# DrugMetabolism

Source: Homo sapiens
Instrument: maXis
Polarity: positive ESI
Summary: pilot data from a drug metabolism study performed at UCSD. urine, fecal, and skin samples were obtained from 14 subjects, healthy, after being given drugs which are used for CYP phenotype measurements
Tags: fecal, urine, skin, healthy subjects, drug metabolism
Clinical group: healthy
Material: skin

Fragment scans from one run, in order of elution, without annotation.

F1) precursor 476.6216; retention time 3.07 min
80.0497 20%; 89.0549 86%; 102.0648 33%; 111.0720 8%; 124.0784 51%; 133.0832 100%; 134.0842 13%; 135.0858 5%; 142.0909 6%; 146.0921 22%; 149.1302 5%; 155.0960 28%; 164.1038 8%; 166.0842 5%; 168.1044 16%; 175.0902 8%; 177.1101 53%; 188.1000 7%; 191.1162 5%; 199.1246 23%; 221.1128 6%; 221.1372 20%; 233.0753 5%; 243.1512 9%; 266.1358 5%; 283.1741 5%; 353.2188 6%; 474.2600 9%

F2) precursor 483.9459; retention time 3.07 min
80.0487 14%; 89.0556 63%; 102.0656 10%; 124.0779 45%; 131.0678 18%; 133.0830 100%; 144.0726 48%; 155.0994 32%; 159.0982 9%; 166.0892 40%; 168.1050 10%; 175.0876 11%; 177.1097 23%; 188.1011 28%; 199.1235 20%; 210.1176 26%; 232.1252 13%; 254.1353 11%; 276.1602 9%; 277.1387 19%; 393.2242 12%; 463.2599 10%; 467.2554 11%; 481.2509 22%; 481.2803 35%; 481.9245 41%; 482.2325 16%; 482.2894 22%

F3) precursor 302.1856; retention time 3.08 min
83.0795 6%; 93.0633 10%; 121.0630 13%; 139.0614 6%; 150.0960 12%; 157.0714 6%; 161.0900 7%; 175.1113 6%; 178.1269 8%; 179.1067 8%; 185.1160 6%; 187.0821 7%; 193.1555 6%; 221.1676 7%; 223.0870 6%; 235.1177 7%; 242.0093 7%; 244.1044 8%; 255.0776 6%; 258.1979 100%; 259.1948 8%; 265.0235 6%; 265.1407 21%; 278.9798 7%; 283.1793 9%; 284.1184 6%; 300.1969 21%; 302.1866 36%

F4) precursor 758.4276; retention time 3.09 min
81.0306 2%; 119.0867 2%; 133.0857 2%; 144.0728 4%; 149.0950 2%; 157.0970 2%; 166.0878 2%; 167.1077 1%; 169.0947 2%; 175.1118 2%; 188.1021 2%; 221.1161 2%; 237.1463 2%; 283.1613 2%; 337.0984 2%; 355.2139 1%; 359.2067 2%; 377.2405 1%; 449.2773 3%; 458.7648 1%; 546.3195 1%; 718.3231 2%; 747.4526 2%; 749.4167 1%; 755.4180 2%; 755.9344 6%; 756.4460 3%; 758.4252 100%

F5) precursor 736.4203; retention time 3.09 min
79.0478 5%; 81.0292 6%; 89.0535 4%; 124.0783 7%; 131.0674 5%; 133.0833 19%; 155.0962 4%; 159.0759 4%; 177.1095 6%; 195.1074 6%; 199.1182 5%; 221.1394 9%; 235.1480 5%; 243.1537 4%; 253.1458 4%; 283.1704 6%; 309.2014 7%; 333.2167 4%; 365.2014 4%; 377.1918 4%; 391.1797 7%; 409.2225 6%; 415.2596 5%; 435.2338 4%; 463.2735 4%; 733.9380 4%; 734.4355 9%; 736.4123 100%

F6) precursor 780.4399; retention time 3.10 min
133.0847 8%; 166.0876 3%; 175.1098 3%; 177.0924 2%; 177.1110 3%; 207.1367 4%; 221.1340 3%; 245.1518 3%; 265.1365 3%; 291.1551 3%; 299.1633 3%; 349.2050 2%; 351.2188 3%; 419.2345 3%; 421.2236 2%; 433.2257 2%; 437.2551 3%; 451.2265 3%; 459.2706 3%; 475.2998 2%; 510.1769 2%; 542.9955 2%; 769.9557 3%; 770.4622 3%; 777.4289 2%; 777.9647 14%; 778.4605 10%; 780.4374 100%

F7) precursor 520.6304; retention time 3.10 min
80.0494 13%; 87.0395 9%; 89.0564 67%; 102.0630 16%; 111.0683 4%; 117.0859 5%; 124.0776 24%; 131.0684 7%; 133.0833 100%; 134.0891 8%; 142.0893 4%; 144.0735 9%; 146.0908 19%; 155.0974 32%; 166.0893 9%; 168.1064 10%; 175.0943 4%; 177.1115 55%; 178.1137 7%; 188.1034 6%; 199.1219 14%; 210.1153 9%; 221.1367 20%; 232.1275 5%; 254.1428 4%; 265.1618 5%; 309.1805 4%; 337.1055 5%

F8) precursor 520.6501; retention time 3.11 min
80.0503 15%; 87.0410 10%; 89.0556 65%; 102.0648 20%; 111.0705 4%; 124.0779 23%; 133.0833 100%; 134.0868 8%; 144.0751 9%; 146.0913 21%; 155.0974 24%; 164.1024 4%; 166.0885 5%; 168.1052 10%; 175.0968 10%; 177.1106 67%; 178.1157 5%; 188.1021 8%; 199.1239 19%; 219.1185 3%; 221.1374 17%; 243.1514 6%; 415.2485 3%

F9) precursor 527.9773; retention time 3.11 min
80.0486 8%; 87.0382 20%; 89.0558 100%; 90.0594 18%; 102.0646 27%; 124.0796 23%; 133.0833 87%; 144.0743 32%; 146.0922 12%; 155.0948 15%; 166.0881 54%; 168.1056 12%; 177.1099 82%; 188.1023 39%; 199.1240 28%; 210.1165 34%; 221.1365 31%; 232.1291 11%; 254.1440 9%; 276.1612 7%; 283.1791 7%; 319.1182 7%; 481.2700 8%; 525.2535 13%; 525.2902 26%; 525.9520 35%; 526.2352 7%; 526.2867 49%

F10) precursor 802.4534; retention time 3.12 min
79.0513 4%; 81.0310 3%; 95.0432 3%; 119.0823 3%; 131.0833 3%; 133.0644 3%; 133.0855 4%; 146.0948 4%; 165.0907 3%; 177.1089 5%; 185.1345 3%; 221.1395 3%; 229.1233 3%; 243.1501 3%; 313.1824 3%; 317.1791 3%; 325.1957 4%; 341.2014 3%; 361.1964 3%; 414.2473 3%; 437.2500 5%; 525.3064 3%; 697.8046 3%; 756.0297 3%; 799.4464 5%; 799.9689 8%; 800.4712 10%; 802.4512 100%

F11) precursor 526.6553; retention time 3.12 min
80.0497 33%; 87.0417 20%; 89.0559 78%; 124.0758 41%; 133.0845 95%; 134.0858 17%; 144.0721 27%; 146.0910 27%; 155.0992 42%; 166.0878 54%; 175.0946 15%; 177.1105 100%; 179.1052 14%; 188.1018 44%; 199.1266 42%; 207.0623 13%; 210.1181 37%; 212.1360 12%; 221.1359 47%; 222.1469 11%; 232.1289 20%; 243.1510 13%; 251.1269 14%; 265.1476 11%; 337.1162 12%; 437.2455 22%; 473.2707 12%; 524.3165 19%

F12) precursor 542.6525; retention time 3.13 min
80.0496 17%; 89.0560 63%; 102.0656 29%; 124.0774 41%; 131.0685 13%; 133.0831 100%; 144.0753 34%; 146.0924 38%; 155.0964 27%; 166.0885 58%; 168.1048 20%; 175.0928 15%; 177.1121 64%; 188.1005 39%; 199.1248 38%; 210.1182 23%; 221.1370 33%; 232.1286 28%; 243.1523 14%; 254.1456 26%; 276.1549 13%; 283.1746 13%; 335.1852 14%; 337.1073 39%; 437.2325 14%; 540.3358 19%; 540.6240 38%; 540.9568 35%

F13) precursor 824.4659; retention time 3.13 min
81.0281 4%; 133.0838 4%; 143.0684 4%; 166.0897 4%; 175.0993 4%; 177.1147 6%; 219.1212 4%; 221.1392 9%; 243.1491 6%; 265.1604 5%; 325.1915 4%; 351.2113 4%; 359.2228 4%; 437.2486 6%; 451.2638 4%; 463.2616 5%; 465.2521 4%; 471.2937 5%; 475.2721 4%; 557.3385 7%; 752.4522 4%; 759.1907 4%; 779.9467 4%; 782.4485 4%; 821.4646 4%; 821.9855 11%; 822.4965 6%; 824.4678 100%

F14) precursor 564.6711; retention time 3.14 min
80.0497 9%; 87.0403 15%; 89.0556 62%; 102.0638 19%; 117.0884 7%; 124.0786 30%; 131.0675 9%; 133.0830 100%; 134.0873 5%; 144.0753 10%; 146.0912 27%; 155.0970 51%; 164.1018 9%; 166.0901 7%; 168.1046 14%; 177.1110 89%; 178.1111 6%; 188.0992 7%; 199.1247 27%; 221.1382 27%; 232.1299 8%; 236.1261 6%; 243.1523 8%; 249.1113 7%; 254.1422 5%; 265.1631 6%; 337.1049 31%; 337.1989 9%

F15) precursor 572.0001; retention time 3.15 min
80.0504 12%; 87.0400 21%; 89.0555 80%; 102.0628 24%; 124.0782 38%; 133.0836 100%; 144.0760 27%; 146.0921 20%; 155.0984 35%; 166.0870 48%; 168.1087 17%; 175.0934 11%; 177.1114 74%; 188.1003 23%; 190.1207 10%; 199.1260 24%; 210.1161 31%; 221.1385 48%; 232.1284 23%; 243.1518 15%; 254.1425 15%; 265.1571 13%; 298.1673 9%; 309.1952 10%; 365.1338 11%; 569.3229 20%; 569.9775 23%; 570.3099 32%

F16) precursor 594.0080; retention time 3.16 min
80.0505 16%; 87.0406 15%; 89.0551 60%; 102.0637 22%; 117.0874 5%; 124.0777 34%; 131.0656 9%; 133.0840 100%; 134.0860 6%; 144.0738 14%; 146.0915 24%; 155.0973 30%; 164.1041 5%; 166.0894 18%; 168.1049 8%; 177.1111 75%; 188.1026 13%; 190.1161 6%; 199.1231 33%; 210.1141 8%; 221.1373 43%; 232.1293 14%; 235.7911 6%; 243.1502 9%; 254.1438 6%; 265.1581 10%; 591.3126 8%; 591.9883 6%

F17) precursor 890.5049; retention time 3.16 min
163.1107 4%; 177.1068 5%; 203.1094 4%; 219.1331 5%; 227.1525 5%; 245.1552 4%; 281.1755 5%; 309.1965 5%; 325.2007 4%; 341.2029 4%; 343.1925 5%; 353.2047 5%; 356.2366 6%; 435.2356 4%; 437.2550 5%; 439.2723 5%; 440.2563 5%; 469.1992 4%; 481.2903 5%; 493.2843 5%; 527.3118 4%; 537.3286 4%; 549.0119 5%; 572.3483 5%; 880.0185 4%; 888.0151 8%; 888.5288 21%; 890.5049 100%

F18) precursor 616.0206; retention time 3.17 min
87.0408 21%; 89.0545 55%; 102.0646 19%; 117.0863 14%; 124.0778 47%; 133.0828 100%; 134.0855 11%; 144.0767 49%; 146.0926 37%; 155.0973 27%; 166.0904 67%; 168.1007 22%; 177.1113 66%; 178.1139 16%; 188.1028 36%; 190.1208 14%; 210.1145 44%; 221.1360 42%; 232.1298 50%; 235.7905 10%; 243.1562 21%; 254.1433 20%; 265.1638 15%; 337.2050 14%; 349.1900 18%; 613.3469 17%; 614.0078 47%; 614.3355 38%

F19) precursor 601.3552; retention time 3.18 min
89.0551 50%; 102.0638 19%; 117.0904 10%; 124.0781 11%; 133.0831 100%; 144.0742 54%; 146.0926 21%; 155.0971 14%; 161.0980 10%; 166.0897 32%; 168.1075 9%; 177.1095 35%; 188.1003 48%; 199.1263 18%; 205.1237 10%; 210.1136 26%; 221.1385 39%; 232.1243 12%; 243.1520 19%; 254.1414 23%; 265.1629 14%; 276.1619 15%; 279.8240 10%; 337.1118 10%; 353.2154 10%; 598.3707 21%; 599.3284 32%; 599.6630 32%

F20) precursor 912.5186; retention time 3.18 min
105.0670 8%; 125.0561 5%; 157.1004 6%; 195.0995 4%; 219.1397 6%; 237.1432 4%; 308.1799 5%; 337.2003 4%; 341.2113 5%; 359.2141 4%; 401.2542 4%; 409.1902 5%; 439.2517 4%; 447.2507 4%; 499.3084 4%; 523.3172 4%; 582.3538 4%; 730.4459 5%; 751.2778 4%; 841.9308 4%; 859.4853 4%; 861.5136 4%; 883.5639 4%; 902.3663 4%; 909.3058 5%; 910.0327 6%; 910.5419 7%; 912.5168 100%

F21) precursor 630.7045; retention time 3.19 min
87.0397 14%; 89.0553 75%; 102.0627 11%; 107.0702 11%; 117.0877 11%; 124.0757 20%; 131.0671 12%; 133.0816 100%; 144.0749 37%; 146.0917 30%; 155.0983 14%; 164.1020 12%; 166.0868 44%; 168.1051 24%; 177.1095 84%; 188.1019 51%; 199.1227 24%; 221.1370 20%; 232.1249 26%; 243.1494 25%; 254.1439 11%; 257.8220 17%; 265.1660 26%; 322.1860 12%; 365.2230 11%; 623.3548 16%; 628.6801 44%; 629.0304 30%

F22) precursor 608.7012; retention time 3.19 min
80.0512 13%; 89.0550 65%; 102.0633 36%; 107.0725 9%; 117.0731 9%; 124.0798 11%; 131.0652 11%; 133.0837 100%; 144.0743 14%; 146.0946 9%; 155.0968 34%; 166.0869 10%; 168.1037 10%; 177.1109 60%; 199.1271 9%; 210.1154 12%; 211.1303 10%; 221.1128 9%; 221.1379 22%; 232.1301 10%; 243.1508 16%; 265.1662 11%; 287.6817 9%; 335.1843 9%; 353.2183 10%; 477.2415 10%; 605.3312 9%; 606.2876 12%

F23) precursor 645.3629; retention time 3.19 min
89.0562 21%; 102.0640 10%; 124.0778 13%; 131.0694 5%; 133.0838 61%; 144.0754 17%; 155.0963 13%; 166.0863 21%; 177.1111 44%; 188.1016 22%; 199.1245 12%; 210.1151 17%; 221.1392 22%; 232.1288 7%; 243.1552 9%; 254.1394 11%; 265.1640 6%; 287.1593 8%; 320.1844 7%; 323.8423 5%; 335.1850 6%; 351.2092 6%; 368.2233 5%; 525.2927 8%; 613.3491 8%; 643.3513 21%; 643.6910 27%; 645.3587 100%

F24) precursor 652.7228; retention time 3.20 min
80.0497 7%; 87.0409 7%; 89.0558 53%; 102.0638 20%; 124.0779 15%; 133.0832 100%; 146.0919 15%; 155.0973 25%; 166.0891 9%; 168.1063 15%; 169.0850 7%; 177.1104 51%; 188.1016 13%; 190.1207 12%; 199.1235 45%; 210.1128 17%; 221.1374 29%; 254.1428 16%; 265.1620 11%; 287.1740 10%; 309.1793 11%; 337.1045 90%; 337.1551 8%; 337.1954 10%; 338.1056 16%; 351.2163 7%; 375.1998 8%; 649.3696 8%

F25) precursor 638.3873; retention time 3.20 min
89.0541 60%; 102.0651 25%; 105.0672 10%; 124.0751 15%; 133.0829 100%; 146.0882 25%; 155.0959 43%; 166.0903 14%; 177.1118 83%; 188.1017 21%; 199.1261 38%; 221.1357 30%; 232.1308 23%; 235.7924 11%; 239.1499 12%; 243.1487 15%; 273.1583 11%; 276.1612 20%; 283.1759 19%; 299.1618 10%; 323.1549 11%; 323.8476 18%; 351.2178 13%; 405.1958 12%; 443.2032 12%; 636.3030 12%; 636.3597 18%; 638.3944 17%

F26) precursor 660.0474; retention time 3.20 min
89.0557 64%; 102.0627 15%; 124.0792 16%; 133.0830 100%; 144.0806 19%; 146.0933 19%; 155.1001 22%; 166.0893 32%; 175.0946 18%; 177.1120 72%; 181.0480 19%; 188.1035 24%; 210.1143 34%; 219.1285 19%; 221.1401 33%; 223.1408 14%; 232.1284 15%; 243.1437 13%; 254.1438 12%; 335.1787 17%; 347.1861 12%; 349.1760 16%; 349.1978 28%; 351.2129 19%; 653.0409 16%; 657.3663 13%; 658.0262 33%; 658.3804 48%

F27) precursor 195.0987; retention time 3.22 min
83.0413 7%; 89.0576 11%; 130.0450 4%; 135.1165 12%; 136.0869 3%; 141.9542 6%; 149.0949 4%; 151.0347 4%; 151.1066 6%; 155.0606 5%; 159.0867 4%; 162.0570 7%; 167.1102 5%; 173.0601 6%; 184.0750 5%; 185.0833 8%; 195.0992 100%

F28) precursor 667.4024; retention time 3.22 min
87.0407 21%; 89.0567 89%; 95.0449 15%; 123.0391 14%; 124.0791 28%; 133.0833 100%; 146.0948 25%; 149.0572 16%; 155.0974 25%; 168.1075 22%; 175.0878 14%; 177.1118 51%; 185.0917 15%; 190.1160 16%; 199.1239 37%; 221.1375 21%; 237.1452 21%; 243.1505 22%; 265.1625 26%; 279.8243 20%; 315.1912 14%; 327.1906 14%; 335.1809 18%; 351.2191 45%; 353.1999 21%; 379.2020 15%; 665.3497 20%; 665.3842 18%

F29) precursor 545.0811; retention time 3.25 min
80.0495 11%; 89.0548 43%; 102.0649 15%; 107.0677 9%; 124.0785 23%; 131.0669 8%; 133.0843 75%; 134.0831 8%; 144.0759 10%; 146.0921 12%; 155.0971 33%; 164.1010 11%; 166.0866 8%; 177.1125 45%; 188.1017 12%; 221.1434 23%; 233.0771 11%; 243.1511 9%; 287.1794 8%; 335.1829 52%; 336.1854 18%; 337.1052 100%; 338.1087 15%; 347.1700 8%; 393.2120 8%; 507.3755 8%; 542.3221 10%; 543.2484 12%

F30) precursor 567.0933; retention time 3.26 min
80.0475 11%; 87.0386 10%; 89.0558 56%; 102.0636 36%; 124.0786 23%; 133.0837 78%; 144.0722 12%; 146.0921 9%; 155.0991 28%; 163.0949 9%; 166.0855 15%; 177.1079 38%; 199.1194 23%; 221.1384 15%; 239.1524 7%; 243.1510 8%; 265.1631 14%; 267.1425 7%; 277.1761 8%; 337.1094 14%; 338.1107 20%; 339.1148 7%; 564.2814 15%; 564.3336 13%; 564.3598 16%; 565.2142 9%; 565.2993 52%; 565.3672 100%
